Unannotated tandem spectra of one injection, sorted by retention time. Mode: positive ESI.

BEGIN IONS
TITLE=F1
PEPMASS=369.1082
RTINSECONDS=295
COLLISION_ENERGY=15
105.0413 44
181.9938 39
185.0979 53
193.0914 72
193.0968 45
194.1029 63
217.0054 93
218.0071 44
229.0420 44
255.1289 28
281.2116 33
305.7998 37
307.1058 39
329.9827 65
359.0012 46
369.1082 100
END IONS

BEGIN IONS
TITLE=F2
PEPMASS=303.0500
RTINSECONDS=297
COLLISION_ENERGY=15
117.0203 11
125.0113 2
134.0210 7
137.0461 3
145.0116 6
149.0432 6
153.0001 100
153.1951 3
154.0035 13
177.0333 36
178.0339 3
178.0400 5
179.0142 3
253.0303 3
303.0485 7
END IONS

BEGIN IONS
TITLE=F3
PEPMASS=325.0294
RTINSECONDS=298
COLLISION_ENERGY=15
115.9632 58
121.0143 39
127.0395 66
139.9795 47
146.9904 45
156.0580 47
167.9832 55
182.0641 61
195.0058 100
203.0488 95
204.9954 42
205.9084 79
209.8529 89
210.2310 63
221.0561 92
223.0306 50
227.0343 100
227.8541 47
242.9507 58
244.1615 58
END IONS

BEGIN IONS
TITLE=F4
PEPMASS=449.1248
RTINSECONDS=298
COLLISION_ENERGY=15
124.9742 15
128.0488 19
137.8546 10
179.0342 12
194.0485 15
207.9546 12
213.9858 10
237.1538 15
237.9964 17
270.1053 24
273.1161 17
273.7307 12
274.1091 10
276.1279 90
277.1277 10
279.7559 22
289.6967 13
311.1613 12
313.3756 14
317.1330 33
330.1326 12
334.9310 15
356.0779 21
356.1217 15
391.0864 14
401.8079 16
424.9870 15
449.1302 100
END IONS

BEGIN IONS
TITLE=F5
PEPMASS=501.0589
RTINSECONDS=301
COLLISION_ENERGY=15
120.1060 49
121.0978 47
128.0310 45
148.8475 36
157.0551 100
181.8514 49
212.1609 41
214.1577 48
216.0672 48
220.1470 41
229.9949 45
238.8792 36
265.7451 47
273.1629 45
292.7972 52
302.3153 59
310.0542 36
310.7511 53
325.0431 73
325.9336 41
327.0458 40
359.1348 44
364.1553 92
364.7810 55
390.2083 77
391.0295 91
404.3007 44
433.8940 55
END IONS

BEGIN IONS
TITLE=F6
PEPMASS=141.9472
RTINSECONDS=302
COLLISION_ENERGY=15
100.0660 79
112.8081 100
135.1507 81
END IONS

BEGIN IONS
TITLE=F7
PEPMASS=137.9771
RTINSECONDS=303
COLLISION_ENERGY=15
137.0552 100
END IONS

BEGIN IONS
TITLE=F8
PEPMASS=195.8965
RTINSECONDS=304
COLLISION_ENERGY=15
108.0435 56
115.9511 50
115.9560 51
135.0455 100
163.0263 44
END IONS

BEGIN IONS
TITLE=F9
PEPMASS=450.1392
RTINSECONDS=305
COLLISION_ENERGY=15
115.0435 10
123.0342 16
133.0527 8
139.0581 5
147.0320 20
162.0541 5
163.8061 4
189.0384 58
189.0431 19
190.0432 6
191.0541 5
193.1338 6
206.0618 6
228.9270 6
236.0700 4
238.0119 11
246.1348 5
274.1218 100
275.1271 10
276.1292 8
289.1646 5
301.0144 5
306.1031 5
320.3904 5
332.9664 5
395.3893 7
443.2657 17
450.1378 16
END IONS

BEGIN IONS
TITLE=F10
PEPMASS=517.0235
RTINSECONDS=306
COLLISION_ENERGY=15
126.0559 22
181.0078 21
182.0474 22
182.9104 43
219.1494 22
222.9908 29
238.1366 40
253.1684 32
280.8804 100
281.2851 27
289.7497 29
292.7585 28
295.0996 28
309.2354 48
316.0356 33
339.9127 23
341.0157 23
345.0535 27
353.7598 39
372.1556 26
388.3765 56
412.0680 23
435.0780 49
476.1065 23
476.3215 35
481.9923 27
493.2874 29
503.1252 23
END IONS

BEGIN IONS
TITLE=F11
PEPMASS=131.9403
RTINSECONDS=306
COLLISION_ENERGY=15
115.9494 55
115.9541 100
END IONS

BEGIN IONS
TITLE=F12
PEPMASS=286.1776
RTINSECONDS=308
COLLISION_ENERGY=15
105.0677 25
121.0624 23
127.0354 21
130.9511 16
142.8630 14
144.0847 15
144.0921 15
152.0990 14
162.9151 31
196.7965 13
198.9428 12
201.1684 14
211.7525 36
220.8130 12
223.8035 19
228.1126 14
251.1354 19
253.8402 13
254.8052 10
259.9073 15
261.7701 62
266.0673 12
268.3345 30
271.1075 16
279.7139 45
280.1518 14
281.6884 13
286.1777 100
END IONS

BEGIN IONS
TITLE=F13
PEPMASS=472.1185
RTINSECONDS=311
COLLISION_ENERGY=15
163.1133 100
164.0708 66
227.9854 62
230.8887 59
254.9440 56
291.8323 95
296.1324 90
298.8188 56
324.1766 74
329.3745 38
346.0389 87
373.7886 36
375.0872 51
405.9305 51
430.1608 44
END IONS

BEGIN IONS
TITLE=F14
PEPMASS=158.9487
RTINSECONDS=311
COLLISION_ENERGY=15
116.0564 100
127.5952 94
END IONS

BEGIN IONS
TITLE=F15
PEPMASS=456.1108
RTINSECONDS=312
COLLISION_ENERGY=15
112.8959 29
123.0146 39
151.0752 41
151.0810 100
164.1100 48
191.0838 42
223.0995 31
235.0264 59
235.1368 37
264.8439 53
285.9341 35
303.0542 31
331.1176 51
END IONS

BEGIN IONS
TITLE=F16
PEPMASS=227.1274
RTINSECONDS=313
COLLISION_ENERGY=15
100.9543 28
104.8568 51
108.9645 34
120.9534 85
121.9996 40
131.0488 58
134.0951 28
148.8658 21
149.8243 36
153.9686 37
157.0889 28
157.8565 33
166.9203 21
170.0513 48
170.0763 40
170.0821 24
178.9609 21
182.0955 43
184.8059 25
184.8524 33
186.0301 32
195.8594 37
204.7636 46
220.2290 100
END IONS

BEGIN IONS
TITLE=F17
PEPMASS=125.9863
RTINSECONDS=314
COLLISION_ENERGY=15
117.4905 100
END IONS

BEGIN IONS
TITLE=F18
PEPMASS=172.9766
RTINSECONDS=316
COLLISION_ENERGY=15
100.9717 44
101.8575 100
106.0512 38
115.0412 41
115.1068 36
133.0983 79
134.0582 54
151.8800 51
153.9761 51
155.0866 36
155.9160 59
157.1058 56
160.9305 38
END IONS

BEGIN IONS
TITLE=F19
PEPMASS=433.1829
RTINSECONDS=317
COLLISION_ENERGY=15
145.0073 29
151.0750 19
173.1112 30
178.8070 19
207.0346 19
210.8221 28
225.0545 25
247.1651 19
253.2334 35
272.0984 29
287.9956 33
296.8106 43
320.8556 18
329.1134 18
330.8265 18
354.9446 49
391.1222 52
408.0049 18
411.3121 24
412.9529 41
421.7703 29
423.9863 100
END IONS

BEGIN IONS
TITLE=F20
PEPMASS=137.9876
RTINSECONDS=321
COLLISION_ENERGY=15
118.2426 100
END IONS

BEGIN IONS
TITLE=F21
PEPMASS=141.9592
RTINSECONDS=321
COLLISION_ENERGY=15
104.0086 100
END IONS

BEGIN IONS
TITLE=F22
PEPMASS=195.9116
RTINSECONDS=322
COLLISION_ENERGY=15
129.0474 70
168.0786 100
171.9742 81
END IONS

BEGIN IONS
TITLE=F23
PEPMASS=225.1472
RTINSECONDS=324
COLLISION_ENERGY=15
100.9569 18
101.9405 29
116.0032 19
131.0839 13
135.8991 18
137.0596 27
139.0402 12
167.0690 12
173.0959 23
225.1501 100
END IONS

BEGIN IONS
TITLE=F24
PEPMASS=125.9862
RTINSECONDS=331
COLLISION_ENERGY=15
102.0976 50
107.0703 35
111.0406 100
122.1219 43
END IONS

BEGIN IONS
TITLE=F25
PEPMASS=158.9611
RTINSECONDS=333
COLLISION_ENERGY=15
127.8621 100
END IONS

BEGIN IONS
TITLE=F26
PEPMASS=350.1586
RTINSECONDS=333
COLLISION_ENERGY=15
105.0714 44
149.8101 92
152.8913 61
157.1155 39
161.0601 39
164.1985 97
177.1048 100
206.8399 50
208.0739 81
209.8716 52
221.0831 61
240.1546 50
288.0331 78
291.0898 44
291.1606 53
300.7685 69
308.0026 58
308.1458 64
321.2873 58
336.7964 42
338.7082 86
END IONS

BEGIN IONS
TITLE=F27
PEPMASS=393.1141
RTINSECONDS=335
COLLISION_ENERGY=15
110.0744 43
111.1314 66
141.0996 59
158.0823 89
195.8302 100
204.0477 41
217.0814 62
217.1942 48
256.9547 45
265.9086 48
269.8360 46
272.7087 55
289.8997 46
291.1050 55
291.7318 57
294.3609 55
298.7960 48
301.1743 79
305.3351 54
324.3171 73
327.0903 70
328.3360 57
335.1578 54
337.9684 95
351.0706 62
353.2976 43
380.2906 88
390.8002 48
END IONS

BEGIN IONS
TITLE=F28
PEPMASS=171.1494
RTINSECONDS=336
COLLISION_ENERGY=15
126.0111 62
133.0777 43
144.0802 100
171.1496 62
END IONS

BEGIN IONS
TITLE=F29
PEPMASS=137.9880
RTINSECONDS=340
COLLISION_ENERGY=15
115.0575 100
END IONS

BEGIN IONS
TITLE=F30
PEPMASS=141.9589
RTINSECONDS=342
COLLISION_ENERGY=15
117.0693 100
END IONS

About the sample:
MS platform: Waters SYNAPT G2-S
